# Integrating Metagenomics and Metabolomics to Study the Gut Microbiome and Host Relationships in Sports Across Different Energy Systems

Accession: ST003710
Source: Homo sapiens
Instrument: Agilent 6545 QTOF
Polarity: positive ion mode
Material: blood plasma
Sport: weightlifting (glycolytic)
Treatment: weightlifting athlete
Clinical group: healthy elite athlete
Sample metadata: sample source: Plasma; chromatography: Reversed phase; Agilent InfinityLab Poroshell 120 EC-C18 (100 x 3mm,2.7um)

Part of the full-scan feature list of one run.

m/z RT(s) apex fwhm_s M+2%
165.055 235 1.3e3 25 -
211.144 236 5.5e3 4 -
212.118 236 2.0e3 5 -
117.935 239 1.2e3 8 -
79.007 241 1.3e3 16 -
959.963 242 1.3e3 15 -
130.065 245 1.9e3 9 -
476.307 248 8.6e3 4 -
459.280 248 2.7e3 4 -
102.092 249 1.6e3 8 -
112.100 251 1.3e3 14 -
699.408 252 4.5e3 7 17
350.210 252 1.9e3 6 -
119.090 252 1.4e3 12 -
453.344 254 7.6e3 6 -
72.946 254 2.4e3 133 -
128.950 257 1.4e3 11 -
503.306 259 2.2e3 3 -
520.332 260 7.9e3 4 -
120.081 269 1.8e3 5 -
564.359 270 7.1e3 4 -
107.085 271 1.2e3 11 -
114.055 272 1.5e3 6 -
173.081 273 6.1e3 5 -
155.070 273 2.7e3 3 -
217.107 273 2.2e3 4 -
460.275 273 1.6e3 4 -
130.065 277 5.6e3 5 -
160.075 277 1.7e3 8 -
118.065 277 1.6e3 6 -
77.039 279 1.6e3 10 -
608.384 280 4.0e3 3 -
566.428 281 8.7e3 4 -
134.071 282 2.1e3 4 -
99.959 283 1.3e3 72 -
304.212 284 7.2e3 4 -
239.091 284 5.0e3 4 -
193.085 284 2.6e3 4 -
504.301 286 2.9e3 4 -
151.024 288 2.3e3 5 -
149.044 288 2.2e3 4 -
222.113 290 1.9e3 8 -
302.196 290 1.8e3 7 -
118.943 290 1.3e3 8 -
121.072 291 1.3e3 63 -
400.219 294 1.3e3 4 -
116.975 296 1.4e3 8 -
87.924 297 1.4e3 26 -
548.328 298 2.8e3 4 -
103.054 300 1.7e3 9 -
102.013 300 1.3e3 21 -
679.512 301 3.8e3 3 -
592.353 307 3.6e3 4 -
79.006 307 1.2e3 30 -
84.938 308 1.4e3 11 -
444.245 309 2.6e3 4 -
118.098 310 1.3e3 12 -
99.958 310 1.2e3 18 -
197.080 311 1.4e3 5 -
97.008 315 1.5e3 10 -
636.381 315 5.1e3 4 -
112.099 315 2.0e3 5 -
99.004 316 2.7e3 13 -
103.055 316 1.5e3 6 -
128.951 318 1.3e3 19 -
67.998 319 1.9e3 12 -
488.271 320 3.7e3 4 -
377.160 321 1.8e3 4 -
392.160 322 5.6e3 4 -
601.266 322 2.7e3 5 -
568.192 322 2.5e3 3 -
73.937 322 1.5e3 5 -
680.406 323 2.4e3 3 -
227.128 327 1.8e3 4 -
255.211 329 1.3e3 28 -
532.297 331 4.9e3 4 -
300.147 331 3.4e3 3 -
583.254 332 1.5e3 4 -
286.201 335 8.7e3 4 -
156.974 335 1.6e3 11 -
163.076 335 1.2e3 9 -
118.097 337 1.2e3 5 -
102.092 338 1.6e3 5 -
576.323 341 5.6e3 4 -
303.196 344 2.2e3 4 -
165.055 346 1.3e3 16 -
620.350 349 5.5e3 4 -
107.049 351 3.1e3 13 -
85.945 353 2.1e3 7 -
286.202 354 6.3e3 4 -
664.375 357 4.2e3 5 -
331.206 357 1.7e3 4 -
310.202 358 2.1e3 8 -
117.935 359 1.5e3 21 -
221.190 359 1.2e3 10 -
464.192 360 5.8e3 4 -
288.159 360 1.5e3 3 -
300.217 362 2.7e3 4 -
119.089 363 1.4e3 21 -
708.401 364 1.7e3 3 -
